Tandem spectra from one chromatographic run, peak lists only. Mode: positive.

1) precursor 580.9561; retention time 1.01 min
446.8642 ... 100
428.8523 ... 85
580.9554 ... 67
466.9613 ... 58
374.8177 ... 53
484.9682 ... 32
464.8701 ... 25
562.9326 ... 25
475.4239 ... 24
350.8763 ... 23
314.3487 ... 22
314.8458 ... 22
392.8267 ... 21
324.8514 ... 19
368.8642 ... 19
394.8282 ... 18
431.0457 ... 18
446.8275 ... 18
296.8526 ... 18
356.8112 ... 18
363.8707 ... 17
448.8568 ... 17

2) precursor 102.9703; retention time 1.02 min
88.0234 ... 100
84.9606 ... 64
79.0174 ... 26
97.0259 ... 24
90.0199 ... 20
97.9922 ... 15

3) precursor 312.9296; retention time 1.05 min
276.9026 ... 100
258.9006 ... 68
149.0615 ... 53
294.9090 ... 46
306.8965 ... 40
240.9720 ... 35
298.0170 ... 34
299.1219 ... 33
151.0043 ... 32
283.1786 ... 30
175.0563 ... 30
237.0592 ... 29
266.9472 ... 27
219.0555 ... 27
311.2523 ... 27
277.9110 ... 26
294.0866 ... 24
286.9010 ... 22
300.9608 ... 22
311.1934 ... 22
284.9387 ... 21
268.8887 ... 20

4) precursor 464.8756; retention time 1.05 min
464.8714 ... 100
446.8592 ... 88
447.8711 ... 59
368.8862 ... 58
314.8518 ... 53
410.8358 ... 44
374.8202 ... 40
428.8496 ... 37
350.8817 ... 35
427.0282 ... 34
392.8258 ... 32
425.8277 ... 32
408.4047 ... 31
458.8277 ... 31
254.8885 ... 30
448.8648 ... 30
379.9366 ... 29
375.8014 ... 29
443.3080 ... 28
252.9994 ... 25
274.8990 ... 24
332.8626 ... 23

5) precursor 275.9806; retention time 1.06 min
234.9512 ... 100
252.9692 ... 54
257.9688 ... 51
248.9537 ... 49
248.9369 ... 27
224.9064 ... 25
205.9145 ... 24
266.9497 ... 24
154.0605 ... 22
237.0642 ... 21
209.0656 ... 20
258.1325 ... 19
181.0576 ... 18
197.0708 ... 18
257.0459 ... 17
199.0016 ... 17
240.9762 ... 17
254.9770 ... 17
216.9458 ... 16
257.2379 ... 15
221.0293 ... 14
252.9374 ... 14

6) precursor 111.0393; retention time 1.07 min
97.0286 ... 100
88.0240 ... 82
79.0167 ... 67
88.0022 ... 36
75.9458 ... 27
99.9502 ... 26
109.0380 ... 26
93.9715 ... 25
100.0310 ... 21

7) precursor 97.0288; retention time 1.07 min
79.0007 ... 100

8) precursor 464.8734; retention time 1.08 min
464.8760 ... 100
446.8579 ... 97
428.8530 ... 75
368.8755 ... 67
410.8329 ... 55
429.8510 ... 54
332.8680 ... 41
314.8533 ... 39
392.8285 ... 38
209.1285 ... 37
219.0608 ... 36
339.2972 ... 31
420.3246 ... 31
448.8622 ... 30
445.0758 ... 30
386.8886 ... 29
262.8803 ... 29
458.8292 ... 29
388.8137 ... 29
291.9693 ... 28
462.9857 ... 27
377.9533 ... 27

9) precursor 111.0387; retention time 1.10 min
88.0232 ... 100
79.0163 ... 77
91.0281 ... 61
87.0172 ... 28
100.0337 ... 23

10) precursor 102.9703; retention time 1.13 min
84.9590 ... 100
102.9716 ... 40
97.0280 ... 18
85.0834 ... 3

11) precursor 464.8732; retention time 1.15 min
446.8631 ... 100
428.8571 ... 93
464.8735 ... 82
350.8758 ... 64
374.8250 ... 56
314.8552 ... 38
392.8294 ... 33
376.8571 ... 32
353.8788 ... 31
393.8266 ... 31
410.8466 ... 30
430.8408 ... 28
361.8749 ... 25
260.9214 ... 24
416.8255 ... 24
431.8948 ... 23
371.3697 ... 22
376.8036 ... 22
341.8755 ... 21
394.4637 ... 21
455.8027 ... 20
445.0858 ... 19

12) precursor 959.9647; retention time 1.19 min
959.9704 ... 100
957.9830 ... 47
834.6797 ... 19
880.1229 ... 19
319.9666 ... 19
798.8198 ... 18
332.3919 ... 17
755.9310 ... 17
823.6550 ... 17
957.9244 ... 16
825.9800 ... 14
902.6096 ... 13
905.6411 ... 12
713.9406 ... 11
901.9985 ... 9
548.2861 ... 9
847.1466 ... 6

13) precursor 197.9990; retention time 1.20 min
198.0021 ... 100
157.0858 ... 45
174.9748 ... 36
84.9621 ... 28
178.9752 ... 26
162.0048 ... 24
120.0922 ... 23
125.0019 ... 22
169.0492 ... 20
193.9832 ... 17
177.0907 ... 7
162.9685 ... 6

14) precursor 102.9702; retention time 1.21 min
84.9586 ... 100
102.9717 ... 73
79.0195 ... 31
97.0308 ... 23
86.9915 ... 11
88.0257 ... 11

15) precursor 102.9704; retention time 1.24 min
84.9590 ... 100
102.9672 ... 31
88.0223 ... 27
94.9886 ... 19
97.0285 ... 18
100.0572 ... 5

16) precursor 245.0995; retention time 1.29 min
245.1034 ... 100
185.9101 ... 25
163.9598 ... 17
187.9724 ... 16
142.9837 ... 15
221.0264 ... 14
185.0336 ... 12
179.0741 ... 11
226.9521 ... 9

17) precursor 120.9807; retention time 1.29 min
84.9603 ... 100
102.9723 ... 43
120.9775 ... 31
84.9836 ... 8
85.9616 ... 6

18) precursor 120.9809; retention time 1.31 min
84.9606 ... 100
102.9691 ... 38
120.9796 ... 12
88.0211 ... 5
82.0281 ... 5
97.0082 ... 5

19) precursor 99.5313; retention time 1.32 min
79.0174 ... 100
88.0224 ... 77
91.0274 ... 24
97.0252 ... 16
91.9300 ... 4

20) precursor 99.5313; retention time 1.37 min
88.0238 ... 100
91.0255 ... 96
88.0001 ... 72

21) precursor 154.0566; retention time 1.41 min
154.0569 ... 100
132.0441 ... 26
141.0492 ... 8
97.0081 ... 8
87.0282 ... 7
117.9293 ... 6
145.0468 ... 6
115.9661 ... 5
137.0098 ... 5
134.9878 ... 4
124.9967 ... 3
133.0975 ... 3
106.9980 ... 2

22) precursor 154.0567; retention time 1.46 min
154.0570 ... 100
132.0464 ... 27
125.0044 ... 16
115.9699 ... 8
134.9894 ... 8
123.0382 ... 8
124.9732 ... 7
142.9870 ... 7
106.9913 ... 7
106.9664 ... 7
145.9913 ... 6
112.9932 ... 5
137.0062 ... 5
132.0694 ... 3

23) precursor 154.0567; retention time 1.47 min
154.0567 ... 100
144.0260 ... 12
132.0431 ... 10
136.9876 ... 7
78.9866 ... 7
142.9873 ... 6
110.0296 ... 6
136.0834 ... 6
116.9699 ... 6
142.0480 ... 6
135.9470 ... 5
118.0881 ... 5
149.0112 ... 5
134.9387 ... 4
143.0109 ... 3
134.8785 ... 2
124.9712 ... 2

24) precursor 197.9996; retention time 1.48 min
197.9971 ... 100
174.9718 ... 49
157.9425 ... 18
139.0329 ... 17
139.9632 ... 17
84.9567 ... 17
138.9651 ... 17
178.9763 ... 17
191.9378 ... 16
193.9424 ... 13
192.9917 ... 10
178.0567 ... 8
171.9958 ... 8
181.0123 ... 6
164.7980 ... 5
178.0942 ... 4
179.1676 ... 4

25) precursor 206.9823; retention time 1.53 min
188.9706 ... 100
189.9743 ... 55
206.9855 ... 53
192.9474 ... 27
170.9452 ... 25
163.0332 ... 21
157.9427 ... 21
137.0191 ... 19
162.0072 ... 19
184.9783 ... 17
182.9865 ... 12
84.9563 ... 7

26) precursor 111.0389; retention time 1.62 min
88.0231 ... 100
79.0179 ... 51
100.0328 ... 32
95.0226 ... 31
98.0261 ... 29
91.0269 ... 23
97.0287 ... 19

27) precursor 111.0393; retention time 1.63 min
88.0249 ... 100
92.9841 ... 34
82.0172 ... 8
97.9735 ... 7
100.9965 ... 4

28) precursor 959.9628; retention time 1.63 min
959.9641 ... 100
957.9907 ... 31
776.3470 ... 11
790.5517 ... 9
524.2664 ... 8
878.6845 ... 8
840.7084 ... 7
759.6034 ... 6
615.7512 ... 6
843.9888 ... 5
341.9326 ... 4
833.6820 ... 4
806.5704 ... 4
829.3276 ... 2

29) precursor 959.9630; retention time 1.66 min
959.9579 ... 100
957.9944 ... 17
753.2968 ... 14
499.8531 ... 11
549.2348 ... 10
958.0557 ... 8
842.1787 ... 8
713.9562 ... 7
958.1315 ... 7
798.1851 ... 6
914.7597 ... 5
655.7332 ... 5
498.9971 ... 2
956.5989 ... 2

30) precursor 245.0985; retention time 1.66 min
245.0997 ... 100
97.1025 ... 13
230.9379 ... 13
241.9425 ... 12
232.9308 ... 11
216.9646 ... 7
184.9617 ... 2

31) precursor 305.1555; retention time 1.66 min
305.1584 ... 100
303.1394 ... 18
82.0705 ... 12
286.9400 ... 11
269.9187 ... 10
263.0703 ... 9
263.1011 ... 8
266.9591 ... 8
294.1642 ... 8
290.8990 ... 7
259.1229 ... 7
262.9103 ... 7
261.9091 ... 6
261.1201 ... 5
276.9317 ... 3
263.8735 ... 3

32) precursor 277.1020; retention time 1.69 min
277.1052 ... 100
234.9518 ... 39
252.9603 ... 38
212.9205 ... 36
259.9674 ... 20
266.9492 ... 19
235.9540 ... 18
257.9688 ... 16
239.9348 ... 15
251.0764 ... 12
230.9226 ... 12
268.9447 ... 11
248.9401 ... 11
217.0563 ... 11
229.9968 ... 10
93.0679 ... 9
207.0509 ... 9
206.1890 ... 9
224.8906 ... 9
269.8951 ... 9
254.9589 ... 9
216.9390 ... 9

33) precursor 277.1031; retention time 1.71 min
277.1058 ... 100
266.9512 ... 28
242.8995 ... 17
248.9433 ... 15
212.9236 ... 14
234.9549 ... 13
242.9895 ... 11
257.9677 ... 10
252.9553 ... 9
219.0201 ... 9
191.9748 ... 9
221.9336 ... 9
235.0146 ... 8
194.9028 ... 8
216.9435 ... 8
239.9336 ... 8
208.0583 ... 8
275.1341 ... 8
237.0302 ... 7
237.0700 ... 7
267.9458 ... 7
195.9151 ... 7

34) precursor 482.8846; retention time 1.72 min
464.8766 ... 100
446.8676 ... 47
482.8812 ... 34
462.8283 ... 25
368.8834 ... 24
428.8466 ... 24
375.8169 ... 23
465.8891 ... 23
332.8599 ... 22
442.4392 ... 21
427.3019 ... 21
468.8523 ... 21
465.1299 ... 20
374.8207 ... 19
314.8476 ... 19
394.8318 ... 18
386.9220 ... 18
232.8330 ... 18
272.9263 ... 18
293.8996 ... 17
134.9412 ... 16
405.8705 ... 16

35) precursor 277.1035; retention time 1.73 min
277.1030 ... 100
252.9626 ... 51
234.9532 ... 47
248.9424 ... 24
257.9685 ... 20
212.9146 ... 19
162.9174 ... 18
266.9518 ... 16
251.9118 ... 14
259.9645 ... 14
236.9561 ... 12
235.0268 ... 12
275.1590 ... 12
207.0488 ... 11
216.9389 ... 11
217.9482 ... 11
230.9398 ... 11
219.0557 ... 10
253.9642 ... 10
252.9923 ... 10
260.9094 ... 9
246.9935 ... 9

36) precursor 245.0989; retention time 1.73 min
245.0997 ... 100
219.0564 ... 15
199.9291 ... 12
188.9791 ... 10
137.9469 ... 10
205.0159 ... 9
198.9595 ... 8
227.0202 ... 7
206.9105 ... 7
216.9693 ... 6
189.9001 ... 3

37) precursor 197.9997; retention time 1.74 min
174.9811 ... 100
198.0015 ... 69
184.9634 ... 64
180.9481 ... 33
139.0750 ... 30
157.0890 ... 24
194.0047 ... 24
175.9680 ... 23
156.9534 ... 21
156.9735 ... 20
192.9797 ... 14

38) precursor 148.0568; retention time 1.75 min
148.0557 ... 100
139.0527 ... 88
126.0416 ... 38
84.9590 ... 35
130.0062 ... 30
140.0509 ... 27
95.0259 ... 27
120.9832 ... 24
100.9945 ... 23
114.0415 ... 16
138.9923 ... 12
140.0850 ... 8
141.1527 ... 7
140.1859 ... 4
117.1152 ... 3

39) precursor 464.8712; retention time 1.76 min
464.8737 ... 100
446.8656 ... 78
428.8554 ... 60
392.8293 ... 44
374.8206 ... 38
314.8472 ... 26
410.8455 ... 25
356.8025 ... 23
306.8385 ... 22
350.8802 ... 22
418.1681 ... 19
430.8470 ... 19
249.1691 ... 18
408.8758 ... 18
376.8199 ... 17
307.1033 ... 16
303.8792 ... 16
429.8593 ... 15
332.8637 ... 15
257.8607 ... 14
365.8031 ... 14
393.8583 ... 14

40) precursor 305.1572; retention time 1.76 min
305.1568 ... 100
268.9196 ... 16
259.9052 ... 13
230.9248 ... 9
231.8859 ... 9
261.9388 ... 9
211.0655 ... 9
260.9484 ... 9
296.0884 ... 9
248.9365 ... 7
234.9396 ... 7
298.8657 ... 6
205.0412 ... 6
239.8834 ... 2
233.1766 ... 1

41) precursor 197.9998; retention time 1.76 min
197.9996 ... 100
174.9785 ... 45
152.1095 ... 24
166.9471 ... 20
84.9566 ... 20
156.9800 ... 19
176.9809 ... 15
180.9983 ... 14
194.0145 ... 5

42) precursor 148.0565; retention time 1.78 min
139.0518 ... 100
148.0566 ... 15
126.0457 ... 14
140.0510 ... 11
135.9713 ... 11
130.0560 ... 9
117.0415 ... 9
130.9696 ... 7
146.0253 ... 6
129.9571 ... 5
85.0381 ... 2
143.8761 ... 2

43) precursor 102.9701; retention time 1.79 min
84.9586 ... 100
88.0231 ... 75
100.0261 ... 22
102.9715 ... 20
79.0174 ... 18

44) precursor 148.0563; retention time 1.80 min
139.0529 ... 100
117.0394 ... 51
139.0959 ... 31
130.0069 ... 27
126.0434 ... 17
97.9926 ... 13
120.9799 ... 12

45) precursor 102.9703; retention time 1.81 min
84.9603 ... 100
79.0176 ... 71
102.9716 ... 53
88.0244 ... 31
90.0195 ... 24
97.0270 ... 22
87.9784 ... 7

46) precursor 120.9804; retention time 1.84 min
84.9600 ... 100
102.9701 ... 39
120.9794 ... 27
97.0279 ... 8
88.0223 ... 4

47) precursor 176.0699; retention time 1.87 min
176.0697 ... 100
154.0547 ... 13
156.9714 ... 9
125.0011 ... 6
108.9572 ... 4
132.0470 ... 3
141.0474 ... 3
161.0138 ... 3
138.9593 ... 2
141.9527 ... 2
158.9682 ... 2

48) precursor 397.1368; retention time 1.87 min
351.1303 ... 100
352.1367 ... 23
307.1090 ... 20
263.0828 ... 9
353.1357 ... 7
237.0654 ... 6
271.9212 ... 6
351.2023 ... 6
189.0407 ... 5
329.8807 ... 5
368.8721 ... 4
342.9619 ... 4
308.1064 ... 4
333.1172 ... 4
334.3163 ... 3
391.3791 ... 3
303.8403 ... 3
319.8712 ... 3
389.8583 ... 3
380.9028 ... 3
351.0063 ... 3
280.8773 ... 3

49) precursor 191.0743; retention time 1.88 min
191.0727 ... 100
162.0086 ... 63
174.9749 ... 55
160.0565 ... 35
169.0607 ... 34
143.9975 ... 26
138.9650 ... 24
125.9861 ... 21
102.9747 ... 19
152.9592 ... 18
132.0444 ... 15
156.9763 ... 15
161.9832 ... 15
148.9539 ... 13
143.1644 ... 11
175.0356 ... 11
188.9728 ... 11
171.9939 ... 10
164.0997 ... 8
173.1542 ... 5

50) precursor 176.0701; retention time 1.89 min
176.0713 ... 100
154.0586 ... 10
156.9715 ... 8
132.0437 ... 7
134.0366 ... 5
138.9614 ... 5
158.0006 ... 5
125.0036 ... 5
153.0708 ... 4
167.0635 ... 3
157.0162 ... 3
145.0484 ... 2
126.0431 ... 2
118.9431 ... 2
157.0613 ... 2
159.1518 ... 2
146.9946 ... 2
141.0764 ... 2
151.0398 ... 1
132.1243 ... 1

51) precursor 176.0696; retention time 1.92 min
176.0695 ... 100
154.0553 ... 8
156.9734 ... 5
145.0503 ... 5
132.0429 ... 4
138.9650 ... 4
158.0025 ... 3
171.9796 ... 2
120.9540 ... 2
142.9817 ... 2
110.0308 ... 2
141.0488 ... 2
118.9976 ... 2
124.9981 ... 2
124.9853 ... 1
161.0083 ... 1
137.0119 ... 1
158.9689 ... 1
157.9719 ... 1
158.0590 ... 1
141.1443 ... 1

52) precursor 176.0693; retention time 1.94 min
176.0699 ... 100
154.0555 ... 22
141.0484 ... 7
156.9692 ... 6
158.0026 ... 4
138.9623 ... 3
146.0630 ... 3
132.0406 ... 2
145.0197 ... 2
165.0070 ... 2
145.9543 ... 2
110.0297 ... 2
168.0291 ... 2
136.0692 ... 2
133.9777 ... 1
168.9308 ... 1
158.9646 ... 1
139.1327 ... 1
149.0105 ... 1
125.0595 ... 1
139.1665 ... 1
112.0161 ... 1

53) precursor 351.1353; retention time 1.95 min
351.1355 ... 100
311.8794 ... 22
349.1874 ... 21
276.1130 ... 15
266.8532 ... 14
258.8941 ... 13
281.0904 ... 13
349.1438 ... 12
313.2159 ... 12
251.9206 ... 12
332.8987 ... 12
349.2155 ... 12
101.0613 ... 11
312.9347 ... 11
258.9715 ... 10
138.9784 ... 10
293.2293 ... 10
175.0286 ... 10
217.0442 ... 9
332.9390 ... 9
255.0444 ... 9
286.8851 ... 8

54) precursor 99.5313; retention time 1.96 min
88.0217 ... 100
97.0299 ... 81
80.9926 ... 25

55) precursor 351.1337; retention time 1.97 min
351.1336 ... 100
333.1290 ... 21
222.8840 ... 14
217.0385 ... 13
234.9534 ... 13
349.1456 ... 13
333.0218 ... 12
349.1748 ... 12
193.0407 ... 12
284.8626 ... 12
323.0895 ... 12
217.9011 ... 11
304.3617 ... 11
174.9693 ... 11
294.3402 ... 10
311.3669 ... 10
342.3994 ... 10
299.9452 ... 10
313.2054 ... 9
189.9008 ... 9
338.8932 ... 8
251.1285 ... 8

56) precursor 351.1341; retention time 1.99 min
351.1356 ... 100
263.0782 ... 23
349.1826 ... 23
318.8790 ... 19
219.0521 ... 18
333.0203 ... 15
311.8772 ... 15
307.1094 ... 14
251.9135 ... 13
326.9204 ... 12
215.0216 ... 12
207.0507 ... 11
263.9131 ... 11
297.8991 ... 11
302.9213 ... 10
303.3697 ... 10
301.8642 ... 10
272.8880 ... 9
245.0635 ... 9
258.8845 ... 8
320.8665 ... 8
145.0176 ... 8

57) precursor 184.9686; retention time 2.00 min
184.9690 ... 100
162.0093 ... 20
133.9781 ... 19
84.9640 ... 17
162.0396 ... 16
178.9790 ... 16
174.9836 ... 16
142.9829 ... 16
144.9969 ... 15
172.9655 ... 14
148.9746 ... 13
181.0191 ... 12
156.9725 ... 12
144.0345 ... 11
125.9871 ... 11
143.9988 ... 10
160.9727 ... 10
120.9519 ... 10
181.9782 ... 8
153.1141 ... 7
152.0760 ... 7
156.0680 ... 7

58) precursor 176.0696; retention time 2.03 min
176.0699 ... 100
154.0568 ... 20
132.0441 ... 7
145.0515 ... 3
141.0491 ... 2
156.9708 ... 2
135.9741 ... 2
145.0246 ... 1
139.0509 ... 1
157.9988 ... 1
134.0411 ... 1
116.9817 ... 1
163.0277 ... 1
131.0316 ... 1
100.9874 ... 1
123.0406 ... 1
157.0359 ... 1
158.9686 ... 1
129.0204 ... 1
159.9761 ... 1
119.0004 ... 1

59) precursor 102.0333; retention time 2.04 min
84.9609 ... 100
84.9895 ... 47
79.0212 ... 44
97.0276 ... 19

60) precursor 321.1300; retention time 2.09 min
321.1308 ... 100
307.9122 ... 3
262.8888 ... 2
233.0678 ... 2
263.8862 ... 2
302.8951 ... 2
302.1166 ... 2
292.8976 ... 2
258.9240 ... 2
277.1667 ... 2
191.0217 ... 2
251.0818 ... 2
284.8571 ... 2
241.9354 ... 2
272.9423 ... 2
239.9363 ... 2
269.9198 ... 2
290.9096 ... 2
300.9211 ... 2
251.9061 ... 1
189.0454 ... 1
180.1012 ... 1

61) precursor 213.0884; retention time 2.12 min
213.0896 ... 100
160.0552 ... 16
182.0656 ... 15
143.9994 ... 7
200.9509 ... 6
191.9383 ... 6
182.9377 ... 6
166.0678 ... 6
201.9625 ... 5
166.9278 ... 5
190.1183 ... 5
173.9669 ... 5
152.9490 ... 4
191.0694 ... 4
179.1107 ... 4
196.9460 ... 4
170.9485 ... 3
162.0072 ... 3
188.9582 ... 3
176.9814 ... 3
194.9415 ... 1
185.9506 ... 1

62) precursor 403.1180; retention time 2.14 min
307.1325 ... 100
308.1351 ... 33
193.0627 ... 26
395.2365 ... 14
316.8480 ... 14
320.8726 ... 14
296.8676 ... 13
387.2255 ... 13
309.1451 ... 13
149.0404 ... 12
147.0249 ... 11
175.0506 ... 11
314.1834 ... 11
219.0765 ... 10
258.9102 ... 10
323.2346 ... 10
318.8724 ... 10
182.9836 ... 9
357.0672 ... 8
304.9459 ... 8
284.1761 ... 8
101.0166 ... 8

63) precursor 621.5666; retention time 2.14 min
161.0642 ... 100
487.4685 ... 15
368.8797 ... 15
464.8773 ... 14
163.0660 ... 14
206.9700 ... 12
178.9740 ... 12
371.8316 ... 10
449.0264 ... 10
386.8736 ... 10
482.9172 ... 10
257.9385 ... 9
294.0160 ... 9
371.0678 ... 9
563.9541 ... 8
325.0789 ... 8
472.7887 ... 8
531.0984 ... 8
453.7795 ... 7
595.5290 ... 7
466.8753 ... 7
380.8537 ... 7

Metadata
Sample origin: Homo sapiens
Instrument: maXis
Study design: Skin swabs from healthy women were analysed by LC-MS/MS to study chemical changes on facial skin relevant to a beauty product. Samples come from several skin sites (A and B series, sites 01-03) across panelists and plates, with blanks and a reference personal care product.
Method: C18 reverse phase, ESI positive, maXis
Material: facial skin swab
Extract: ethanol-water 1:1
Clinical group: healthy
Study: Shiseido skin samples
